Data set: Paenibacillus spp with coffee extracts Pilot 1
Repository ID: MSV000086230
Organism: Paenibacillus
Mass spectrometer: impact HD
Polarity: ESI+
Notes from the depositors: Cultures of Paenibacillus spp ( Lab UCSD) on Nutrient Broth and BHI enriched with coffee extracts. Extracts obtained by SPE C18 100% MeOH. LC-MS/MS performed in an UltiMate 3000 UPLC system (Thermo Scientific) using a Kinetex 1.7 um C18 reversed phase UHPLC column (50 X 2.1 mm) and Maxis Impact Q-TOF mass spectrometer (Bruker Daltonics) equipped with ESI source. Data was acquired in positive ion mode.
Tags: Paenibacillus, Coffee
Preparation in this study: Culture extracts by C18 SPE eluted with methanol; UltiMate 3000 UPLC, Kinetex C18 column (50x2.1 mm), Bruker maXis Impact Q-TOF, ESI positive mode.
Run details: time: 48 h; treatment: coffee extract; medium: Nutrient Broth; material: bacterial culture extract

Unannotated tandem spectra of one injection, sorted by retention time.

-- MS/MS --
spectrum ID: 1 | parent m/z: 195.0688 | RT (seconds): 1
195.0680	257
169.1121	14
154.0514	70
153.0425	18
150.9451	78
142.9305	22
139.0446	48
138.0418	1000
132.9331	92
124.0865	33
123.0164	183
114.9203	12
111.0275	20
110.0437	296
109.0121	52
98.0307	24
90.9176	12
83.0292	64
72.9040	32
70.9257	20
70.0315	35
69.0118	13

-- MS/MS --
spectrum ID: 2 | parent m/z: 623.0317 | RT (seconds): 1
623.0317	875
558.0149	335
541.0055	98
540.0037	1000
478.9827	37
477.9853	391
475.9897	251
457.9799	70
455.9832	218
415.9666	157
413.9707	166
395.9599	41
393.9642	231
391.9685	36
373.9574	46
353.9470	47
352.9361	41
351.9517	102
333.9395	49
331.9445	142
329.9470	50
291.9261	41
290.9158	43
289.9305	98
287.9354	58
269.9247	45
125.9656	45

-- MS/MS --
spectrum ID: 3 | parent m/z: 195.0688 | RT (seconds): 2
195.0685	278
169.1127	11
154.0510	55
153.0441	18
150.9457	72
142.9296	14
141.1145	12
139.0453	56
138.0418	1000
132.9332	55
124.0865	18
123.0167	180
114.9213	11
111.0469	14
111.0273	21
110.0435	264
109.0120	47
98.0305	42
83.0290	81
72.9039	27
70.9245	16
70.0317	34
69.0117	12

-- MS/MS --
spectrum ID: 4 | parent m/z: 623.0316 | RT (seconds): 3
623.0314	851
558.0152	320
541.0070	100
540.0037	1000
477.9856	411
475.9893	236
457.9778	72
455.9834	214
415.9667	136
413.9701	156
395.9591	40
393.9637	248
373.9565	53
353.9475	44
351.9511	95
333.9392	46
331.9442	135
329.9492	47
291.9270	36
290.9152	45
289.9308	87
287.9359	41
269.9245	52
125.9663	44

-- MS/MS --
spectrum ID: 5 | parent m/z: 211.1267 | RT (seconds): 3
211.1265	661
209.1147	70
194.1000	142
183.1292	224
168.9588	68
167.1344	61
166.0995	55
155.1316	209
155.0598	149
154.0512	1000
153.0435	210
150.9458	124
142.9290	57
140.1181	47
139.1064	49
138.1034	780
137.0483	57
132.9334	128
127.0620	127
125.0452	77
114.0643	280
110.0317	57
98.0312	655
94.0354	53
86.0653	198
72.0111	161
71.0364	46
70.0319	754

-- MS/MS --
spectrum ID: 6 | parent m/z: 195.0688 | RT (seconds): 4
195.0689	230
169.1121	12
154.0508	63
150.9465	68
148.9501	11
142.9292	25
139.0456	42
138.0418	1000
132.9330	69
130.9372	10
124.0862	29
123.0166	151
111.0451	12
111.0278	17
110.0433	276
109.0117	49
108.0274	12
98.0303	30
97.0103	10
90.9168	12
83.0289	82
81.0127	17
72.9040	26
70.9248	17
70.0315	33
69.0110	23

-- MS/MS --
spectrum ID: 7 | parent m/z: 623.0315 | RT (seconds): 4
623.0312	854
559.0195	38
558.0138	364
541.0077	86
540.0037	1000
478.9861	37
477.9855	397
475.9894	227
457.9789	54
455.9832	206
415.9659	140
413.9707	166
395.9579	41
393.9635	241
373.9571	46
353.9446	45
351.9514	88
349.9547	34
333.9408	36
331.9440	118
329.9485	38
311.9366	37
291.9269	43
290.9167	42
289.9302	66
287.9341	37
269.9229	45
125.9657	46

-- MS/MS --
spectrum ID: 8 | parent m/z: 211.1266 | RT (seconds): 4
211.1258	565
209.1125	32
194.0992	74
183.1291	366
167.1308	36
166.1018	76
155.1302	167
155.0576	124
154.0507	1000
153.0435	95
150.9451	48
138.1032	623
137.0474	38
132.9323	81
127.9316	49
127.0637	34
126.0540	36
125.0446	42
115.0656	35
114.0639	266
114.0266	36
111.9976	40
109.0607	41
98.0310	471
86.0650	230
72.0103	77
71.0348	37
70.0317	577

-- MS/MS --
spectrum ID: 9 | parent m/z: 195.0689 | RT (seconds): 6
195.0689	229
169.1123	15
154.0504	63
150.9452	62
142.9299	16
141.1153	12
139.0450	46
138.0419	1000
132.9333	64
124.0856	18
124.0190	12
123.0167	177
114.9207	11
111.0438	11
111.0300	17
110.0435	304
109.0118	46
98.0311	29
97.0101	13
83.0290	89
81.0120	15
72.9043	27
70.9243	11
70.0316	23
69.0107	19

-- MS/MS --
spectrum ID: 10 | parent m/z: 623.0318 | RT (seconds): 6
623.0314	830
558.0148	313
541.0065	94
540.0035	1000
478.9870	40
477.9851	387
475.9897	237
457.9789	61
455.9823	178
415.9666	144
413.9708	159
395.9597	45
393.9636	259
373.9558	45
353.9472	51
351.9506	103
333.9405	47
331.9437	127
329.9494	42
291.9262	52
290.9155	50
289.9312	75
287.9360	42
274.9207	37
269.9234	38
125.9651	39

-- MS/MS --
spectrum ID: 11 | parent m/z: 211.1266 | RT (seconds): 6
211.1256	715
209.1108	49
194.0972	86
183.1278	291
155.1321	150
154.0512	1000
153.0422	213
150.9458	39
148.9515	63
138.1031	841
132.9332	156
127.0616	56
126.0538	55
114.0642	430
111.9994	80
110.0322	74
98.0316	451
86.0660	185
72.0122	106
70.0323	631

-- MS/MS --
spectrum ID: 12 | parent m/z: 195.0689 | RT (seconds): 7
195.0684	255
169.1116	11
168.9573	12
154.0519	54
150.9458	70
142.9314	25
139.0455	51
138.0419	1000
132.9331	78
124.0861	21
123.0169	185
114.9201	12
111.0291	17
110.0435	275
109.0122	57
98.0315	34
83.0293	97
82.0214	10
72.9042	25
70.9240	16
70.0310	30
69.0117	25

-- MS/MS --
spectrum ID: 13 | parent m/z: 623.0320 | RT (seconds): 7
623.0313	799
559.0181	34
558.0148	327
541.0043	80
540.0038	1000
478.9821	37
477.9855	387
475.9899	214
457.9780	57
455.9821	200
415.9667	128
413.9700	152
395.9600	44
393.9631	223
373.9584	44
353.9469	50
351.9509	104
333.9419	39
331.9436	113
329.9475	35
291.9272	45
290.9153	41
289.9308	80
287.9343	43
269.9241	50
125.9656	38

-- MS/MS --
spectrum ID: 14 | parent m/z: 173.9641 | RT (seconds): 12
158.0689	67
151.0219	20
150.9451	19
137.0048	19
134.9681	14
134.0101	20
133.0068	18
132.9338	31
130.0716	248
129.0778	17
119.9925	19
118.9913	31
116.0427	93
112.0603	16
102.9954	14
100.9784	48
98.0301	14
84.0488	150
72.0444	23
71.0358	75
70.9276	19
70.0320	1000
68.0175	20
60.0223	22

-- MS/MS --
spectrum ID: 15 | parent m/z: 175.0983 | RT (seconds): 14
175.0988	32
158.0690	26
130.0720	134
129.0759	12
116.0433	64
112.0607	31
110.0441	25
98.0293	24
88.0457	15
86.0654	13
85.0544	16
84.0500	152
72.0470	38
71.0348	57
71.0162	33
70.0317	1000

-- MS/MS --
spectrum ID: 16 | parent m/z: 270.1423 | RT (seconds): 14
270.1425	105
253.1146	13
236.0868	12
213.0951	11
212.0930	81
211.0901	1000
210.1058	100
184.0957	15
183.0930	178
182.1089	11
170.0475	16
166.0839	17
165.0806	228
164.0964	25
156.0540	15
142.0452	13
141.0419	216
136.0371	59
123.0295	22
120.0544	51
110.0437	27
98.0310	53
86.0293	41
70.0319	10

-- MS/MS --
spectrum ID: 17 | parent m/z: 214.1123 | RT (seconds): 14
214.1119	53
197.0835	31
156.0619	39
155.0588	1000
129.0762	24
128.0637	31
127.0610	641
125.0450	39
114.0150	15
113.0070	80
110.0419	22
109.0480	26
108.0518	10
104.0780	19
99.0364	25
98.0309	434
95.0317	11
85.0087	240
84.0495	47
82.0336	24
71.0149	11
70.0315	62

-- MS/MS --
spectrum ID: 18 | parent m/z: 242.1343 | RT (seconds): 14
242.1345	61
226.1098	58
225.1067	778
197.1100	115
185.0725	59
179.0978	55
171.0506	22
170.0475	373
169.0394	67
157.0747	30
155.0591	78
151.0998	44
142.0454	43
141.0419	1000
140.0473	24
134.0714	67
129.0768	28
127.0608	20
118.9921	25
114.0282	36
113.0441	30
112.0488	43
110.0431	24
98.0310	25
86.0292	187
84.0495	199
70.0316	37
68.0157	32

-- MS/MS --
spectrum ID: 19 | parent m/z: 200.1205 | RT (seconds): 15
184.0962	37
183.0923	446
175.0965	75
158.0696	33
155.0950	270
138.0659	55
137.0053	38
136.0518	33
134.9707	33
129.0775	59
128.0324	412
127.0240	105
118.9935	66
116.9598	48
116.0438	45
113.0073	294
112.0483	187
110.0690	164
110.0437	168
109.0480	57
99.0262	1000
98.9458	152
95.0196	83
85.0097	41
84.0492	595
72.0473	33
71.0279	60
70.0317	209

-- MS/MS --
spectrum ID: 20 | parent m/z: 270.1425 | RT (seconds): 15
270.1423	98
253.1146	12
236.0878	13
212.0934	77
211.0901	1000
210.1059	96
184.0962	15
183.0930	179
182.1086	14
175.0981	11
170.0469	19
166.0838	21
165.0807	247
164.0969	26
156.0540	24
142.0450	16
141.0419	257
136.0373	117
123.0289	25
120.0544	63
114.0282	11
110.0435	60
98.0309	68
86.0292	50
70.0318	18

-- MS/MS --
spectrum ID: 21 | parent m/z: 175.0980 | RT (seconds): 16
175.0970	31
158.0691	35
131.0750	18
130.0713	191
129.0761	11
120.0551	13
116.9613	11
116.0431	58
113.0432	11
112.0594	28
110.0430	52
98.0316	19
95.0300	11
93.0148	11
86.0653	25
85.0511	13
84.0495	202
72.0479	67
71.0342	35
71.0157	32
70.0316	1000
68.0152	25
60.0214	21

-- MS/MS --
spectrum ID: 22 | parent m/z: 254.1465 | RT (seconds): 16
254.1461	66
237.1175	12
197.1090	35
196.0969	74
195.0938	1000
194.1093	90
169.1115	27
168.1001	29
167.0963	395
166.1120	26
155.0577	14
154.0505	25
129.0774	16
126.0478	11
125.0451	256
124.0869	11
122.0705	33
112.0590	15
111.0480	13
110.0438	66
99.0375	11
98.0308	145
97.0460	18
84.0496	38
70.0316	52

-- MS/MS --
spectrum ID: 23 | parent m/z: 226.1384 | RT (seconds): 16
226.1381	51
210.1137	51
209.1107	809
181.1135	178
170.0784	29
169.0760	544
155.0545	36
154.0512	580
153.0432	92
142.0802	22
141.0782	657
139.0627	18
137.0468	19
136.0878	48
129.0777	17
127.0591	17
126.0495	51
125.0452	1000
124.0496	29
123.0653	20
112.0489	63
110.0435	36
99.0264	126
98.0309	287
97.0466	28
96.0512	35
84.0497	168
70.0317	157

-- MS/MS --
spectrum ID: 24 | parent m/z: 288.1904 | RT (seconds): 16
288.1900	224
271.1624	90
253.1498	46
229.1389	40
228.1547	23
209.0755	21
208.1263	21
185.0822	48
183.1295	29
176.1015	67
175.0984	1000
158.0702	270
157.0856	42
156.0903	96
140.0580	23
130.0724	185
129.0765	39
116.0436	281
115.0595	65
114.0758	28
112.0595	101
110.0433	32
98.0304	38
97.0462	21
86.0656	243
84.0496	52
72.0476	29
70.0317	169

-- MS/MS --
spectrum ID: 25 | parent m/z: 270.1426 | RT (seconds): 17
270.1424	99
253.1147	13
236.0869	14
212.0932	79
211.0901	1000
210.1060	94
184.0959	15
183.0930	187
182.1087	13
175.0985	11
170.0479	21
166.0838	22
165.0807	250
164.0961	26
156.0545	36
142.0449	16
141.0419	264
136.0373	138
123.0292	25
120.0545	61
114.0277	13
113.0440	11
112.0592	12
111.0471	11
110.0436	124
98.0308	73
86.0292	52
70.0320	21

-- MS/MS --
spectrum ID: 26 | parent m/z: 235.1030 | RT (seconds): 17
235.1030	423
218.0755	14
217.0909	75
207.1058	59
190.0777	17
166.0392	55
164.0961	13
162.0805	153
154.0509	52
149.0475	36
138.0419	28
137.0469	32
129.0767	18
125.0458	15
124.0505	20
123.0285	16
121.0495	15
121.0134	44
111.0463	39
110.0436	1000
98.0309	17
95.0303	20
93.0147	67
84.0497	57
83.0289	59
82.0208	89
81.0131	31
70.0317	60

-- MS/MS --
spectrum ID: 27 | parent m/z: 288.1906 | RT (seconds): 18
288.1904	252
271.1630	117
253.1513	43
229.1382	66
228.1536	32
212.1103	34
208.1258	30
185.0826	48
183.1288	29
181.0772	32
176.1008	63
175.0982	1000
158.0701	250
157.0860	47
156.0904	92
140.0572	32
133.0727	29
130.0721	161
129.0771	68
116.0434	273
115.0600	69
114.0754	32
112.0595	141
110.0427	69
98.0304	35
86.0653	285
84.0492	94
70.0316	258

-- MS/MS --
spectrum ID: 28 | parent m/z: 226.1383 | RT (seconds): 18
226.1379	37
210.1136	40
209.1105	775
181.1134	169
170.0784	13
169.0756	289
155.0554	29
154.0509	557
153.0429	83
141.0781	352
141.0417	20
139.0622	16
137.0477	18
136.0871	47
129.0769	17
127.0607	20
126.0489	50
125.0451	1000
124.0496	21
123.0653	17
112.0487	59
110.0434	45
99.0268	81
98.0309	194
97.0462	21
96.0516	17
84.0497	181
70.0316	185

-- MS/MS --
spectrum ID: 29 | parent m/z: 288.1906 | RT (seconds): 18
288.1904	257
271.1627	152
253.1508	44
229.1381	81
228.1540	49
225.1551	40
212.1109	60
208.1269	30
185.0827	48
183.1296	27
176.1019	52
175.0983	1000
166.1008	41
158.0702	265
157.0860	47
156.0902	90
140.0580	42
130.0720	192
129.0768	83
127.0608	26
116.0436	293
115.0592	66
112.0595	181
110.0430	80
98.0309	53
86.0656	259
84.0496	132
70.0316	335

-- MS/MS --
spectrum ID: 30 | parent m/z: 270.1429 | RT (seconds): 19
270.1425	103
253.1145	11
213.0956	10
212.0932	76
211.0901	1000
210.1059	66
184.0963	13
183.0931	144
170.0474	18
169.0388	10
166.0833	16
165.0807	196
164.0963	16
156.0543	19
142.0452	13
141.0419	229
136.0376	43
129.0769	11
123.0292	19
120.0542	48
112.0593	13
110.0437	105
98.0307	47
93.0148	11
86.0292	37
84.0496	20
70.0319	15

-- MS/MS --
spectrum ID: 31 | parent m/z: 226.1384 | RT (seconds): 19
226.1382	48
211.1236	16
210.1137	47
209.1105	855
181.1133	178
169.0758	33
164.0854	10
155.0546	30
154.0511	566
153.0430	95
141.0779	41
139.0620	12
138.1035	15
137.0467	13
136.0876	44
129.0767	13
127.0602	17
126.0492	52
125.0451	1000
112.0481	67
111.9992	11
110.0433	14
99.0626	10
98.0307	63
97.0469	17
84.0496	145
70.0317	148

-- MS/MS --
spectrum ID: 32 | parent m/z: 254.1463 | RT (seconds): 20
254.1465	79
237.1188	13
220.0910	13
197.1047	13
196.0972	71
195.0939	1000
194.1098	103
168.0994	28
167.0965	405
166.1124	30
154.0509	24
153.0433	10
126.0486	11
125.0452	226
122.0703	35
98.0309	116
97.0467	15
70.0317	34

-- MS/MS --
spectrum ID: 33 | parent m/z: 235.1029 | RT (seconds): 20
235.1027	334
217.0909	63
207.1058	56
190.0774	16
166.0389	43
164.0967	22
162.0802	129
154.0507	52
149.0479	31
146.0369	21
138.0420	34
137.0465	30
136.0505	20
129.0769	34
125.0456	17
123.0285	18
121.0498	17
121.0132	41
111.0465	40
110.0436	1000
95.0308	27
93.0146	78
86.0653	21
84.0497	74
83.0289	70
82.0211	97
81.0131	39
70.0318	86

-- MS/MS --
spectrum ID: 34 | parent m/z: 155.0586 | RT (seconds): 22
155.0587	1000
153.0439	49
138.0283	17
136.0519	11
128.0638	28
127.0609	406
125.0449	19
114.0151	27
112.0475	21
110.0331	37
109.0486	12
107.0337	10
100.0478	9
99.0624	121
98.0310	107
97.0470	26
97.0102	10
85.0085	137
84.0484	14
83.0400	54
82.0338	521
80.0174	35
71.0347	34
70.0316	865
68.0167	12

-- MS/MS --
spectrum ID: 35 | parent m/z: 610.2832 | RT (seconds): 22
610.2836	630
554.2621	75
553.2599	195
494.2671	131
466.2718	96
457.2069	68
456.2039	242
423.2012	60
422.1969	185
339.1926	66
325.1406	203
297.1440	53
287.1302	178
286.1272	1000
268.1164	208
253.1152	91
250.1042	133
244.1154	62
235.1031	92
226.1020	49
189.0675	340
171.0552	137
156.0579	97
155.0589	583
129.0765	86
127.0609	596
110.0436	102
70.0315	100

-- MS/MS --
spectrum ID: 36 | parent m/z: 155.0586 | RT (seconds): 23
155.0588	1000
153.0424	37
138.0301	28
137.0446	11
128.0654	22
127.0611	483
125.0458	24
114.0155	39
113.0075	11
112.0481	17
111.0646	11
110.0330	60
109.0479	10
100.0642	9
99.0622	141
98.0309	127
97.0463	15
97.0104	12
85.0086	157
84.0496	15
83.0401	50
82.0336	653
80.0174	28
71.0349	25
70.0317	889
68.0157	26
67.0073	15

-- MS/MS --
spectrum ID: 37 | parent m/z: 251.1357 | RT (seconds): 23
251.1355	34
234.1076	10
223.1383	16
196.0973	49
195.0939	1000
194.1100	52
193.0787	11
178.1136	78
168.0993	17
167.0966	318
166.1123	16
166.0393	19
154.0511	26
129.0773	10
126.0486	11
125.0452	229
122.0705	33
120.0542	20
111.0465	10
110.0437	259
98.0310	110
95.0308	14
93.0151	19
86.0656	18
84.0495	22
83.0291	17
82.0211	16
70.0318	40

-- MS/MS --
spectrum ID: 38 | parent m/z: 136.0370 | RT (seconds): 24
136.0376	478
134.0335	15
123.0413	34
120.0115	43
119.0086	1000
110.0298	18
109.0234	61
103.0252	12
95.0301	13
94.0366	21
94.0099	64
93.0277	17
91.9949	233
91.0244	39
76.9807	12
66.9960	18
64.9804	19

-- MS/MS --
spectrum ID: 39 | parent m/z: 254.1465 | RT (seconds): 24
254.1464	61
198.1128	10
197.1094	137
196.0971	72
195.0939	1000
194.1097	49
193.0788	11
169.1122	122
168.0996	22
167.0966	338
166.1124	14
154.0511	28
152.0841	44
127.0606	25
126.0485	13
125.0452	243
124.0862	29
122.0704	34
112.0594	11
110.0438	31
99.0627	11
98.0309	158
97.0467	11
84.0498	11
82.0336	12
70.0317	50

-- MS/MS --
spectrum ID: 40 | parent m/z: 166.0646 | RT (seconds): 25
121.0576	65
120.0544	1000
119.0462	24
118.0385	28
107.0210	17
105.0165	23
104.0292	54
103.0257	975
102.0179	22
95.0195	24
93.0399	79
91.0242	111
79.0224	48
77.0062	55

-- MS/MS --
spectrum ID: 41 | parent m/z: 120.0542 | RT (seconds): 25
120.0552	101
118.0378	102
105.0161	141
104.0274	187
103.0254	1000
102.0199	104
95.0186	151
93.0402	44
92.0272	45
91.0243	675
81.0012	28
78.0149	32
77.0059	356

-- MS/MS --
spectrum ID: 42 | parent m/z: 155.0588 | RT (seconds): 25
155.0587	1000
153.0439	44
138.0312	37
128.0650	29
127.0613	504
125.0441	43
124.0376	30
114.0152	47
113.0107	23
110.0431	65
110.0346	52
109.0489	23
108.0511	28
99.0632	64
98.0311	175
97.0473	40
95.0322	46
94.0332	33
86.0121	31
85.0091	223
84.0498	46
83.0384	39
82.0341	655
80.0184	32
72.9031	36
71.0348	67
70.0318	830
68.0170	22

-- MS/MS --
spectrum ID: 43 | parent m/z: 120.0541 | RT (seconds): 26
120.0534	105
118.0393	106
117.0297	74
105.0169	115
104.0284	110
103.0259	1000
102.0174	139
95.0191	123
93.0382	55
93.0268	39
92.0261	73
91.0240	720
81.0015	37
78.0104	30
77.0061	431
65.0070	32

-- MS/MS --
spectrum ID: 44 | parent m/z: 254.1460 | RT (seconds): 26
254.1461	61
197.1091	135
196.0967	70
195.0939	1000
194.1098	54
169.1123	145
168.0999	21
167.0965	359
166.1115	16
156.0549	14
154.0508	30
152.0838	48
136.0381	18
129.0773	24
127.0607	33
126.0483	13
125.0452	233
124.0863	30
122.0707	33
120.0542	50
112.0593	18
110.0435	92
103.0253	14
99.0625	13
98.0309	177
86.0653	18
84.0496	59
70.0317	69

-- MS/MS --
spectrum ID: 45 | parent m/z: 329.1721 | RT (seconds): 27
272.1485	25
197.1098	26
175.0955	41
173.0716	52
169.1123	118
167.0680	25
166.0647	294
157.1108	22
156.0586	35
155.0589	370
149.0365	31
136.0515	24
131.0246	37
129.0767	106
128.0642	38
127.0609	633
121.0572	55
120.0544	1000
115.0592	30
112.0594	33
110.0438	104
107.0210	24
103.0258	47
86.0653	53
84.0495	106
84.0133	24
72.0477	29
70.0316	233

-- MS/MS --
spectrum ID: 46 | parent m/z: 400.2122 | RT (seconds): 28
301.1385	286
297.1801	76
254.1352	123
245.1169	101
244.1138	810
227.1040	64
226.1018	370
199.1616	61
198.1051	118
175.0977	187
173.0712	78
169.1122	210
169.0760	452
158.0706	77
157.0749	95
156.0578	139
155.0588	1000
147.0527	134
141.0782	432
129.0770	231
128.0638	57
127.0611	753
120.0546	108
110.0436	158
86.0655	112
84.0495	77
72.0477	55
70.0317	396

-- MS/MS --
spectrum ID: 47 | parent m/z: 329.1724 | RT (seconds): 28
175.0973	125
173.0709	94
169.1124	140
169.0790	54
167.0667	52
166.0647	288
158.0704	69
157.1101	53
156.0565	62
155.0587	477
132.0563	47
131.0241	47
129.0768	285
127.0609	792
121.0578	57
120.0543	1000
116.0439	49
115.0593	66
112.0595	84
110.0437	275
103.0261	69
98.9468	53
86.0654	172
86.0293	50
84.0496	250
84.0132	73
72.0481	61
70.0317	379

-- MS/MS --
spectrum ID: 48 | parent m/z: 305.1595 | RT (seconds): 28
253.1151	64
251.1353	220
244.1149	64
235.1034	167
234.1083	135
226.1030	89
224.1583	65
223.1380	149
221.1230	65
209.0757	98
178.1131	94
176.0976	146
175.0977	124
166.0398	262
156.0542	207
147.0897	59
136.0504	60
130.0621	67
129.0767	670
127.0612	110
120.0543	232
116.0436	297
112.0598	89
111.0458	69
110.0436	1000
86.0656	263
84.0496	439
70.0318	251

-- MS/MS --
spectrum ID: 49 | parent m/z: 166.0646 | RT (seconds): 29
121.0577	61
120.0543	967
119.0459	27
118.0381	29
109.0245	27
107.0210	15
105.0165	24
104.0289	57
103.0257	1000
102.0178	25
95.0196	34
93.0399	80
91.0240	122
79.0221	56
77.0063	62
70.0321	16

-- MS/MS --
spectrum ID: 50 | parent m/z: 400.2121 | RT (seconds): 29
301.1386	302
297.1801	58
272.1471	54
254.1350	126
245.1169	105
244.1140	785
227.1035	54
226.1021	365
198.1051	135
197.1097	61
175.0977	123
173.0715	65
170.0787	47
169.1126	208
169.0760	450
157.0745	94
156.0605	123
155.0589	1000
147.0529	112
141.0782	427
129.0769	180
128.0631	56
127.0611	725
110.0433	109
86.0655	88
84.0495	59
72.0478	64
70.0317	374

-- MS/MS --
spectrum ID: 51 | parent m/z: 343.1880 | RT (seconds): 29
244.1136	267
242.1707	60
227.0868	67
226.1015	45
225.1449	81
197.0841	45
188.0908	69
187.0880	1000
181.0775	46
175.0981	54
156.0576	59
155.0589	521
143.0934	67
141.0784	60
139.0622	46
136.0516	93
129.0770	237
128.0632	42
127.0610	666
120.0540	74
115.0596	56
112.0589	78
110.0436	218
86.0657	129
86.0291	43
84.0495	153
72.0480	98
70.0315	385
